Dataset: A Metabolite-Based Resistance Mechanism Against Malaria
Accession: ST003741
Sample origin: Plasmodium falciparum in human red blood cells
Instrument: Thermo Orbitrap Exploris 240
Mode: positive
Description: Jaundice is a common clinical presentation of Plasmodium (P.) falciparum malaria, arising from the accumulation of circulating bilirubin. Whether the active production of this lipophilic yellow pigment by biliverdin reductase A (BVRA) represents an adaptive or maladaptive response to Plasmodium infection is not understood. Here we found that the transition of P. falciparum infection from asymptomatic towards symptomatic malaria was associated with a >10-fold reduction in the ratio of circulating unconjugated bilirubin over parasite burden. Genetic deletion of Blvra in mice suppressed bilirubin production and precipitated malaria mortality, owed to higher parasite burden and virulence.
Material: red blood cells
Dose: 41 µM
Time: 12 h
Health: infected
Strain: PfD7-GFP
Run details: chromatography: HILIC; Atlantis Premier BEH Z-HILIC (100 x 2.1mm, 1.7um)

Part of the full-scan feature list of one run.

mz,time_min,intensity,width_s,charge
375.3211,8.27,1.3e5,4,-
172.1328,8.27,9.5e4,32,-
157.1332,8.27,9.1e4,30,-
144.1380,8.27,7.9e4,31,-
239.1485,8.29,2.7e5,30,-
195.1225,8.29,2.6e5,15,-
217.1042,8.29,1.6e5,12,-
90.0911,8.29,1.3e5,40,-
261.1304,8.29,1.2e5,4,-
187.1073,8.29,1.2e5,14,-
256.1750,8.29,1.1e5,31,-
96.9215,8.29,9.9e4,4,-
228.1953,8.29,8.8e4,26,-
170.1172,8.29,7.9e4,25,-
273.1382,8.29,7.5e4,5,1
393.3383,8.29,7.2e4,3,-
261.1440,8.31,1.2e5,14,-
160.0965,8.31,1.1e5,21,-
262.1281,8.31,1.0e5,8,-
733.9947,8.31,9.6e4,5,-
168.0685,8.31,9.1e4,32,-
735.9917,8.31,8.1e4,6,-
731.9976,8.31,7.8e4,4,-
717.0594,8.35,5.8e5,6,1
709.0712,8.35,5.7e5,6,1
285.0464,8.35,2.9e5,6,-
338.0496,8.35,1.9e5,6,-
287.0435,8.35,1.8e5,6,-
283.0494,8.35,1.7e5,6,-
340.0466,8.35,1.6e5,6,-
179.0402,8.35,1.5e5,6,-
177.0431,8.35,1.4e5,7,-
707.0742,8.35,1.4e5,6,-
336.0525,8.35,1.0e5,6,-
721.0535,8.35,7.5e4,6,-
552.0591,8.35,7.2e4,6,-
553.0576,8.35,7.0e4,6,-
342.0436,8.37,6.6e4,6,-
64.0156,8.38,3.9e5,3,-
80.9475,8.38,1.8e5,4,-
74.0970,8.38,1.5e5,4,-
82.9446,8.40,2.7e5,3,-
718.0207,8.40,1.9e5,4,-
716.0239,8.40,1.6e5,4,-
720.0178,8.40,1.4e5,4,-
722.0148,8.40,8.5e4,4,-
290.0019,8.40,8.4e4,3,-
90.9761,8.41,3.7e5,4,-
256.8202,8.43,4.6e5,5,-
138.9061,8.43,4.0e5,3,-
65.0189,8.43,1.3e5,5,-
96.9215,8.43,7.8e4,9,-
430.6956,8.44,6.1e5,3,-
322.8104,8.44,5.8e5,4,-
148.9349,8.44,5.6e5,3,-
432.6927,8.44,4.9e5,4,-
326.8045,8.44,3.6e5,5,-
140.9032,8.44,3.5e5,4,-
254.8232,8.44,3.4e5,5,-
382.7660,8.44,3.3e5,3,-
488.6541,8.44,3.3e5,3,-
372.7372,8.44,3.2e5,4,-
200.8588,8.44,3.1e5,4,-
434.6898,8.44,3.0e5,3,-
490.6512,8.44,2.9e5,3,-
440.7244,8.44,2.9e5,3,-
374.7342,8.44,2.5e5,4,-
428.6987,8.44,2.3e5,3,-
318.7728,8.44,2.1e5,3,-
258.8173,8.44,2.0e5,4,-
370.7401,8.44,1.6e5,3,-
121.9741,8.44,1.3e5,6,-
376.7312,8.44,1.1e5,3,-
460.7820,8.46,6.0e5,3,-
390.7976,8.46,5.5e5,4,-
458.7850,8.46,4.3e5,4,-
450.7533,8.46,4.0e5,4,-
528.7693,8.46,3.9e5,4,-
104.0703,8.46,3.8e5,6,-
526.7720,8.46,3.6e5,3,-
404.8205,8.46,3.5e5,5,-
394.7918,8.46,3.2e5,4,-
264.8519,8.46,3.1e5,4,-
266.8490,8.46,3.0e5,4,-
462.7791,8.46,2.8e5,3,-
586.7277,8.46,2.8e5,3,-
336.8333,8.46,2.8e5,5,-
452.7503,8.46,2.4e5,4,-
210.8875,8.46,2.3e5,5,-
448.7561,8.46,2.3e5,4,-
598.7536,8.46,1.8e5,3,-
732.7306,8.46,1.7e5,4,-
123.9712,8.46,9.3e4,6,-
129.1384,8.46,9.2e4,10,-
341.2655,8.46,9.0e4,15,-
82.0261,8.46,7.7e4,8,-
473.3437,8.46,6.9e4,10,-
443.3333,8.46,6.8e4,15,-
536.8009,8.48,5.9e5,4,-
538.7979,8.48,5.6e5,4,-
